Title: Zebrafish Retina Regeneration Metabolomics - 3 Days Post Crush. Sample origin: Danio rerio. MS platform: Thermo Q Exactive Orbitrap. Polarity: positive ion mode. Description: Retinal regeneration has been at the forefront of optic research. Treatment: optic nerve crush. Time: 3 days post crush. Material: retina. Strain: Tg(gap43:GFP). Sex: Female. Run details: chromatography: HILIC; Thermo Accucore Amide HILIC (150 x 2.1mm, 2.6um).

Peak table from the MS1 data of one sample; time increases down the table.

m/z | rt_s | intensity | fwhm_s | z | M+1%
159.080 | 45 | 5.1e5 | 16 | - | -
203.143 | 45 | 3.9e5 | 8 | - | -
256.097 | 46 | 2.6e6 | 5 | - | -
172.079 | 46 | 2.0e6 | 4 | - | -
251.185 | 46 | 2.0e6 | 5 | - | -
410.253 | 46 | 2.0e6 | 9 | - | -
193.122 | 46 | 1.9e6 | 9 | - | -
181.059 | 46 | 1.7e6 | 5 | - | -
141.091 | 46 | 1.4e6 | 10 | - | -
231.138 | 46 | 1.4e6 | 18 | - | -
137.096 | 46 | 1.3e6 | 18 | - | -
290.102 | 46 | 1.2e6 | 5 | - | -
218.139 | 46 | 1.2e6 | 4 | - | -
111.081 | 46 | 1.2e6 | 19 | - | -
207.059 | 46 | 1.1e6 | 4 | - | -
230.121 | 46 | 1.1e6 | 4 | - | -
235.133 | 46 | 1.0e6 | 10 | - | -
167.107 | 46 | 1.0e6 | 18 | - | -
391.211 | 46 | 9.4e5 | 14 | - | -
163.112 | 46 | 9.2e5 | 20 | - | -
261.112 | 46 | 8.7e5 | 8 | - | -
284.185 | 46 | 8.7e5 | 15 | - | -
241.143 | 46 | 8.4e5 | 15 | - | -
99.044 | 46 | 8.1e5 | 13 | - | -
161.096 | 46 | 7.8e5 | 17 | - | -
242.138 | 46 | 7.7e5 | 19 | - | -
350.159 | 46 | 7.6e5 | 6 | - | -
209.153 | 46 | 7.3e5 | 14 | - | -
259.117 | 46 | 6.9e5 | 14 | - | -
133.101 | 46 | 6.9e5 | 21 | - | -
177.127 | 46 | 6.4e5 | 18 | - | -
269.138 | 46 | 6.3e5 | 13 | - | -
269.174 | 46 | 6.2e5 | 12 | - | -
287.164 | 46 | 6.1e5 | 17 | - | -
340.212 | 46 | 5.7e5 | 9 | - | -
215.143 | 46 | 5.1e5 | 12 | - | -
93.070 | 46 | 4.7e5 | 17 | - | -
317.174 | 46 | 4.7e5 | 13 | - | -
275.164 | 46 | 3.9e5 | 10 | - | -
191.107 | 47 | 3.2e6 | 8 | - | -
209.117 | 47 | 3.2e6 | 16 | - | -
117.091 | 47 | 3.0e6 | 6 | - | -
169.086 | 47 | 2.6e6 | 13 | - | -
249.148 | 47 | 2.5e6 | 19 | - | -
153.091 | 47 | 2.5e6 | 19 | - | -
109.065 | 47 | 2.4e6 | 14 | - | -
225.112 | 47 | 2.4e6 | 15 | - | -
165.091 | 47 | 2.2e6 | 18 | - | -
216.196 | 47 | 2.1e6 | 3 | - | -
163.075 | 47 | 2.1e6 | 15 | - | -
128.107 | 47 | 2.0e6 | 4 | - | -
155.107 | 47 | 2.0e6 | 15 | - | -
207.101 | 47 | 2.0e6 | 18 | - | -
227.128 | 47 | 1.9e6 | 16 | - | -
115.076 | 47 | 1.8e6 | 18 | - | -
151.075 | 47 | 1.8e6 | 18 | - | -
221.117 | 47 | 1.7e6 | 8 | - | -
139.075 | 47 | 1.6e6 | 14 | - | -
260.149 | 47 | 1.6e6 | 13 | - | -
195.101 | 47 | 1.6e6 | 14 | - | -
247.133 | 47 | 1.5e6 | 14 | - | -
121.101 | 47 | 1.5e6 | 13 | - | -
239.128 | 47 | 1.4e6 | 18 | - | -
290.159 | 47 | 1.4e6 | 6 | - | -
244.154 | 47 | 1.4e6 | 17 | - | -
272.091 | 47 | 1.4e6 | 5 | - | -
97.065 | 47 | 1.4e6 | 17 | - | -
300.180 | 47 | 1.2e6 | 12 | - | -
184.097 | 47 | 1.2e6 | 8 | - | -
149.096 | 47 | 1.2e6 | 18 | - | -
203.107 | 47 | 1.2e6 | 9 | - | -
233.153 | 47 | 1.1e6 | 14 | - | -
276.144 | 47 | 1.1e6 | 15 | - | -
251.128 | 47 | 1.1e6 | 17 | - | -
151.112 | 47 | 1.1e6 | 15 | - | -
253.143 | 47 | 9.4e5 | 15 | - | -
127.075 | 47 | 8.8e5 | 18 | - | -
105.070 | 47 | 8.6e5 | 17 | - | -
210.087 | 47 | 8.6e5 | 10 | - | -
195.138 | 47 | 8.6e5 | 18 | - | -
386.253 | 47 | 8.5e5 | 6 | - | -
321.169 | 47 | 8.4e5 | 16 | - | -
336.144 | 47 | 8.4e5 | 7 | - | -
304.175 | 47 | 8.4e5 | 10 | - | -
145.101 | 47 | 8.3e5 | 18 | - | -
243.123 | 47 | 8.1e5 | 17 | - | -
305.174 | 47 | 7.8e5 | 17 | - | -
325.201 | 47 | 7.6e5 | 13 | - | -
348.201 | 47 | 7.4e5 | 14 | - | -
95.086 | 47 | 7.3e5 | 13 | - | -
147.117 | 47 | 6.9e5 | 14 | - | -
230.139 | 47 | 6.5e5 | 7 | - | -
159.117 | 47 | 6.1e5 | 17 | - | -
157.086 | 47 | 5.9e5 | 6 | - | -
356.206 | 47 | 5.8e5 | 16 | - | -
323.185 | 47 | 5.7e5 | 14 | - | -
303.159 | 47 | 5.7e5 | 17 | - | -
83.050 | 47 | 5.1e5 | 15 | - | -
169.122 | 47 | 5.1e5 | 14 | - | -
297.169 | 47 | 4.6e5 | 8 | - | -
141.055 | 47 | 4.6e5 | 4 | - | -
145.065 | 47 | 4.4e5 | 10 | - | -
259.133 | 47 | 4.4e5 | 12 | - | -
286.165 | 47 | 4.0e5 | 12 | - | -
140.073 | 48 | 2.1e6 | 5 | - | -
304.118 | 48 | 2.0e6 | 12 | - | -
182.071 | 48 | 1.9e6 | 5 | - | -
348.144 | 48 | 1.8e6 | 7 | - | -
124.046 | 48 | 1.2e6 | 6 | - | -
175.112 | 48 | 1.1e6 | 17 | - | -
171.102 | 48 | 1.0e6 | 17 | - | -
147.080 | 48 | 1.0e6 | 16 | - | -
121.065 | 48 | 1.0e6 | 19 | - | -
283.154 | 48 | 9.6e5 | 14 | - | -
292.118 | 48 | 8.8e5 | 14 | - | -
179.070 | 48 | 8.7e5 | 13 | - | -
255.122 | 48 | 8.3e5 | 13 | - | -
219.138 | 48 | 7.6e5 | 18 | - | -
319.226 | 48 | 7.5e5 | 12 | - | -
133.065 | 48 | 7.5e5 | 18 | - | -
266.102 | 48 | 7.4e5 | 4 | - | -
360.144 | 48 | 7.2e5 | 9 | - | -
298.165 | 48 | 7.1e5 | 12 | - | -
389.195 | 48 | 6.8e5 | 14 | - | -
257.138 | 48 | 6.1e5 | 5 | - | -
227.164 | 48 | 5.6e5 | 9 | - | -
440.227 | 48 | 5.3e5 | 10 | - | -
314.159 | 48 | 5.2e5 | 13 | - | -
119.049 | 48 | 4.8e5 | 4 | - | -
91.055 | 48 | 4.8e5 | 20 | - | -
330.191 | 48 | 4.7e5 | 12 | - | -
320.149 | 48 | 4.4e5 | 12 | - | -
224.128 | 48 | 4.3e5 | 14 | - | -
339.180 | 48 | 4.0e5 | 10 | - | -
322.128 | 49 | 2.1e6 | 4 | - | -
316.175 | 49 | 1.3e6 | 15 | - | -
177.091 | 49 | 1.3e6 | 15 | - | -
209.074 | 49 | 1.3e6 | 4 | - | -
193.143 | 49 | 1.2e6 | 6 | - | -
112.022 | 49 | 1.0e6 | 5 | - | -
117.070 | 49 | 9.7e5 | 18 | - | -
216.123 | 49 | 9.5e5 | 8 | - | -
213.112 | 49 | 9.1e5 | 17 | - | -
233.117 | 49 | 8.0e5 | 15 | - | -
107.049 | 49 | 7.6e5 | 20 | - | -
173.096 | 49 | 7.1e5 | 10 | - | -
229.122 | 49 | 7.1e5 | 13 | - | -
295.154 | 49 | 5.8e5 | 12 | - | -
272.149 | 49 | 5.4e5 | 16 | - | -
263.102 | 49 | 5.2e5 | 8 | - | -
201.112 | 49 | 5.1e5 | 10 | - | -
342.227 | 49 | 4.8e5 | 7 | - | -
237.110 | 50 | 3.1e6 | 4 | - | -
230.175 | 50 | 2.5e6 | 3 | - | -
109.101 | 50 | 2.4e6 | 5 | - | -
181.086 | 50 | 2.3e6 | 14 | - | -
224.092 | 50 | 1.7e6 | 5 | - | -
179.107 | 50 | 1.7e6 | 16 | - | -
264.086 | 50 | 1.7e6 | 6 | - | -
442.243 | 50 | 1.6e6 | 10 | - | -
127.112 | 50 | 1.5e6 | 6 | - | -
263.128 | 50 | 1.4e6 | 17 | - | -
137.060 | 50 | 1.4e6 | 15 | - | -
202.089 | 50 | 1.2e6 | 5 | - | -
307.190 | 50 | 1.2e6 | 10 | - | -
328.118 | 50 | 1.1e6 | 14 | - | -
332.170 | 50 | 9.7e5 | 13 | - | -
189.091 | 50 | 8.1e5 | 13 | - | -
219.101 | 50 | 7.7e5 | 17 | - | -
335.221 | 50 | 7.7e5 | 14 | - | -
426.248 | 50 | 7.7e5 | 10 | - | -
187.096 | 50 | 7.2e5 | 8 | - | -
267.121 | 50 | 6.4e5 | 13 | - | -
349.200 | 50 | 6.3e5 | 16 | - | -
294.154 | 50 | 6.2e5 | 10 | - | -
209.081 | 50 | 5.8e5 | 10 | - | -
185.117 | 50 | 5.6e5 | 16 | - | -
404.170 | 50 | 4.7e5 | 12 | - | -
447.198 | 50 | 3.8e5 | 9 | - | -
198.149 | 51 | 2.9e6 | 4 | - | -
223.096 | 51 | 2.5e6 | 7 | - | -
218.081 | 51 | 2.4e6 | 6 | - | -
265.143 | 51 | 2.0e6 | 15 | - | -
144.043 | 51 | 1.4e6 | 8 | - | -
165.112 | 51 | 1.3e6 | 5 | - | -
211.096 | 51 | 1.3e6 | 18 | - | -
198.107 | 51 | 1.1e6 | 6 | - | -
131.086 | 51 | 8.3e5 | 17 | - | -
261.148 | 51 | 7.4e5 | 18 | - | -
372.201 | 51 | 6.8e5 | 14 | - | -
321.130 | 51 | 6.5e5 | 8 | - | -
245.117 | 51 | 6.5e5 | 17 | - | -
305.136 | 51 | 5.5e5 | 4 | - | -
302.159 | 51 | 4.3e5 | 8 | - | -
245.153 | 51 | 4.1e5 | 13 | - | -
227.090 | 51 | 4.1e5 | 7 | - | -
338.341 | 51 | 3.8e5 | 6 | - | -
267.159 | 52 | 1.4e6 | 17 | - | -
205.122 | 52 | 1.4e6 | 18 | - | -
316.075 | 52 | 1.2e6 | 4 | - | -
167.070 | 52 | 1.1e6 | 15 | - | -
307.151 | 52 | 1.1e6 | 5 | - | -
258.133 | 52 | 1.1e6 | 8 | - | -
302.196 | 52 | 1.1e6 | 9 | - | -
193.086 | 52 | 9.0e5 | 17 | - | -
140.107 | 52 | 8.5e5 | 5 | - | -
346.128 | 52 | 7.9e5 | 14 | - | -
273.058 | 52 | 7.0e5 | 6 | - | -
185.081 | 52 | 6.5e5 | 12 | - | -
323.146 | 52 | 4.2e5 | 12 | - | -
456.222 | 52 | 4.2e5 | 7 | - | -
358.222 | 52 | 3.8e5 | 12 | - | -
221.074 | 53 | 3.2e6 | 6 | - | -
318.133 | 53 | 8.9e5 | 4 | - | -
152.071 | 53 | 8.5e5 | 7 | - | -
278.160 | 53 | 8.2e5 | 15 | - | -
155.070 | 54 | 2.9e6 | 5 | - | -
111.044 | 54 | 2.4e6 | 6 | - | -
95.050 | 54 | 5.6e5 | 21 | - | -
187.112 | 54 | 4.0e5 | 9 | - | -
241.107 | 55 | 1.9e6 | 14 | - | -
107.053 | 55 | 1.7e6 | 4 | - | -
245.138 | 55 | 1.2e6 | 3 | - | -
268.102 | 55 | 9.2e5 | 3 | - | -
297.133 | 55 | 8.8e5 | 13 | - | -
153.055 | 55 | 7.5e5 | 14 | - | -
319.154 | 55 | 5.7e5 | 17 | - | -
186.112 | 55 | 5.6e5 | 12 | - | -
172.097 | 55 | 5.4e5 | 7 | - | -
156.102 | 56 | 1.8e6 | 6 | - | -
375.216 | 56 | 1.7e6 | 15 | - | -
262.165 | 56 | 1.5e6 | 4 | - | -
203.132 | 56 | 1.4e6 | 7 | - | -
226.144 | 56 | 1.4e6 | 4 | - | -
359.221 | 56 | 1.4e6 | 9 | - | -
428.264 | 56 | 1.4e6 | 5 | - | -
311.149 | 56 | 1.3e6 | 4 | - | -
357.206 | 56 | 1.3e6 | 16 | - | -
123.044 | 56 | 1.2e6 | 15 | - | -
328.233 | 56 | 1.2e6 | 4 | - | -
351.216 | 56 | 1.1e6 | 5 | - | -
306.133 | 56 | 1.0e6 | 5 | - | -
279.123 | 56 | 9.9e5 | 15 | - | -
333.206 | 56 | 9.8e5 | 18 | - | -
293.138 | 56 | 9.8e5 | 5 | - | -
285.134 | 56 | 9.1e5 | 7 | - | -
458.238 | 56 | 9.0e5 | 8 | - | -
213.123 | 56 | 8.9e5 | 4 | - | -
474.233 | 56 | 8.9e5 | 10 | - | -
341.211 | 56 | 8.8e5 | 14 | - | -
334.186 | 56 | 8.5e5 | 16 | - | -
407.206 | 56 | 8.4e5 | 10 | - | -
393.227 | 56 | 8.4e5 | 14 | - | -
216.087 | 56 | 7.2e5 | 6 | - | -
253.107 | 56 | 7.0e5 | 8 | - | -
235.096 | 56 | 6.4e5 | 9 | - | -
337.164 | 56 | 6.2e5 | 8 | - | -
339.140 | 56 | 6.1e5 | 12 | - | -
81.034 | 56 | 6.1e5 | 16 | - | -
377.232 | 56 | 6.0e5 | 8 | - | -
249.112 | 56 | 5.6e5 | 10 | - | -
433.219 | 56 | 5.4e5 | 8 | - | -
131.070 | 56 | 5.3e5 | 12 | - | -
141.055 | 56 | 5.3e5 | 5 | - | -
208.133 | 56 | 5.2e5 | 8 | - | -
139.039 | 56 | 3.6e5 | 9 | - | -
296.149 | 56 | 3.5e5 | 5 | - | -
299.149 | 57 | 2.5e6 | 3 | - | -
217.104 | 57 | 1.6e6 | 5 | - | -
123.092 | 57 | 1.4e6 | 4 | - | -
306.155 | 57 | 1.3e6 | 4 | - | -
72.045 | 57 | 1.2e6 | 4 | - | -
271.117 | 57 | 1.1e6 | 3 | - | -
123.063 | 57 | 1.0e6 | 4 | - | -
128.071 | 57 | 3.7e5 | 7 | - | -
178.159 | 58 | 2.0e6 | 6 | - | -
146.980 | 58 | 2.0e6 | 10 | - | -
107.071 | 58 | 1.4e6 | 5 | - | -
323.170 | 58 | 1.1e6 | 4 | - | -
103.956 | 58 | 9.6e5 | 6 | - | -
148.112 | 58 | 7.2e5 | 5 | - | -
130.086 | 58 | 4.0e5 | 5 | - | -
337.125 | 58 | 3.8e5 | 12 | - | -
226.117 | 59 | 2.5e6 | 8 | - | -
279.143 | 59 | 1.7e6 | 6 | - | -
296.164 | 59 | 1.6e6 | 3 | - | -
129.053 | 59 | 1.3e6 | 5 | - | -
131.162 | 59 | 1.2e6 | 10 | - | -
334.159 | 59 | 1.2e6 | 3 | - | -
125.107 | 59 | 8.5e5 | 10 | - | -
173.081 | 59 | 5.5e5 | 7 | - | -
156.138 | 59 | 5.4e5 | 8 | - | -
126.055 | 59 | 3.8e5 | 6 | - | -
176.143 | 59 | 3.5e5 | 4 | - | -
301.125 | 59 | 3.2e5 | 4 | - | -
178.134 | 60 | 3.0e5 | 6 | - | -
476.306 | 61 | 2.5e6 | 4 | 1 | 20
520.332 | 61 | 1.4e6 | 4 | - | -
149.977 | 61 | 1.9e5 | 8 | - | -
158.034 | 62 | 1.4e6 | 6 | - | -
460.253 | 62 | 1.3e6 | 4 | - | -
157.032 | 62 | 6.1e5 | 7 | - | -
79.418 | 62 | 5.4e5 | 12 | - | -
312.159 | 62 | 4.1e5 | 13 | - | -
107.967 | 62 | 3.5e5 | 9 | - | -
789.569 | 62 | 3.4e5 | 15 | - | -
116.017 | 62 | 3.4e5 | 24 | - | -
78.014 | 62 | 3.0e5 | 8 | - | -
560.327 | 62 | 3.0e5 | 4 | - | -
178.946 | 62 | 2.6e5 | 6 | - | -
322.076 | 62 | 2.5e5 | 7 | - | -
75.100 | 62 | 1.9e5 | 6 | - | -
121.040 | 63 | 1.3e6 | 6 | - | -
127.050 | 63 | 1.3e6 | 4 | - | -
301.166 | 63 | 6.8e5 | 6 | - | -
101.004 | 63 | 5.8e5 | 5 | - | -
330.199 | 63 | 4.3e5 | 6 | - | -
309.109 | 63 | 4.2e5 | 5 | - | -
87.728 | 63 | 3.3e5 | 13 | - | -
193.072 | 63 | 2.0e5 | 5 | - | -
341.160 | 64 | 2.3e6 | 4 | - | -
116.032 | 64 | 2.0e6 | 5 | - | -
139.050 | 64 | 1.5e6 | 7 | - | -
564.358 | 64 | 4.0e5 | 5 | - | -
83.017 | 64 | 3.6e5 | 12 | - | -
87.724 | 64 | 3.1e5 | 19 | - | -
319.284 | 64 | 2.6e5 | 12 | - | -
330.227 | 66 | 4.8e5 | 12 | - | -
287.087 | 66 | 4.5e5 | 6 | - | -
608.384 | 66 | 2.5e5 | 13 | - | -
123.079 | 67 | 1.3e6 | 4 | - | -
284.128 | 67 | 6.9e5 | 17 | - | -
91.866 | 67 | 2.5e5 | 22 | - | -
256.133 | 68 | 1.5e6 | 16 | 1 | 28
214.121 | 68 | 9.3e5 | 24 | - | -
120.048 | 68 | 7.6e5 | 13 | - | -
123.079 | 69 | 1.8e6 | 24 | 1 | 10
71.787 | 69 | 1.4e6 | 23 | - | -
178.086 | 69 | 1.1e6 | 23 | - | -
349.633 | 69 | 3.8e5 | 20 | - | -
87.727 | 69 | 2.9e5 | 16 | - | -
388.241 | 69 | 2.9e5 | 19 | - | -
72.038 | 69 | 2.2e5 | 24 | - | -
79.030 | 70 | 1.7e6 | 4 | - | -
79.027 | 70 | 1.3e6 | 6 | - | -
394.109 | 71 | 5.7e5 | 9 | - | -
287.157 | 72 | 3.2e6 | 22 | - | -
81.044 | 72 | 1.4e6 | 6 | - | -
285.134 | 72 | 3.6e5 | 7 | - | -
349.639 | 72 | 2.8e5 | 19 | - | -
72.045 | 72 | 1.7e5 | 7 | - | -
287.136 | 73 | 8.5e5 | 17 | - | -
416.227 | 73 | 8.4e5 | 18 | 1 | 31
215.124 | 73 | 1.6e5 | 18 | - | -
789.529 | 74 | 2.9e5 | 14 | - | -
182.081 | 74 | 1.6e5 | 7 | - | -
287.161 | 75 | 1.8e6 | 22 | 1 | 32
196.206 | 75 | 1.7e6 | 30 | - | -
79.003 | 75 | 8.3e5 | 5 | - | -
287.171 | 76 | 3.5e5 | 14 | - | -
299.149 | 77 | 2.1e5 | 17 | - | -
182.190 | 78 | 1.8e6 | 27 | 1 | 12
79.003 | 78 | 5.2e5 | 4 | - | -
197.209 | 78 | 3.7e5 | 23 | - | -
290.160 | 78 | 2.9e5 | 7 | - | -
278.139 | 78 | 1.9e5 | 8 | - | -
170.081 | 78 | 1.6e5 | 7 | - | -
150.055 | 79 | 1.8e6 | 7 | - | -
286.142 | 79 | 3.4e5 | 17 | - | -
287.118 | 79 | 3.2e5 | 18 | - | -
287.177 | 79 | 2.6e5 | 12 | - | -
150.077 | 79 | 2.5e5 | 13 | - | -
291.216 | 79 | 1.7e5 | 150 | - | -
287.222 | 79 | 1.5e5 | 7 | - | -
228.232 | 80 | 1.2e6 | 24 | 1 | 19
79.003 | 80 | 9.4e5 | 4 | - | -
236.078 | 80 | 4.8e5 | 20 | - | -
79.040 | 80 | 4.4e5 | 8 | - | -
256.154 | 80 | 2.0e5 | 12 | - | -
79.014 | 81 | 1.0e6 | 7 | - | -
282.191 | 81 | 9.4e5 | 21 | 1 | 22
285.134 | 81 | 4.1e5 | 20 | - | -
358.258 | 81 | 2.4e5 | 21 | - | -
314.146 | 81 | 1.5e5 | 111 | - | -
280.104 | 81 | 1.4e5 | 19 | - | -
287.142 | 82 | 3.0e6 | 12 | - | -
133.076 | 82 | 2.2e6 | 30 | - | -
79.020 | 82 | 8.3e5 | 4 | - | -
273.134 | 82 | 3.5e5 | 22 | - | -
317.161 | 82 | 3.1e5 | 22 | - | -
138.055 | 82 | 2.7e5 | 36 | - | -
311.098 | 82 | 1.9e5 | 23 | - | -
150.055 | 83 | 2.6e6 | 4 | - | -
282.112 | 83 | 5.8e5 | 23 | - | -
155.070 | 83 | 1.8e5 | 83 | - | -
81.026 | 84 | 9.7e5 | 4 | - | -
287.129 | 84 | 5.4e5 | 5 | - | -
287.173 | 84 | 3.9e5 | 6 | - | -
177.055 | 84 | 1.8e5 | 14 | - | -
287.112 | 84 | 1.6e5 | 5 | - | -
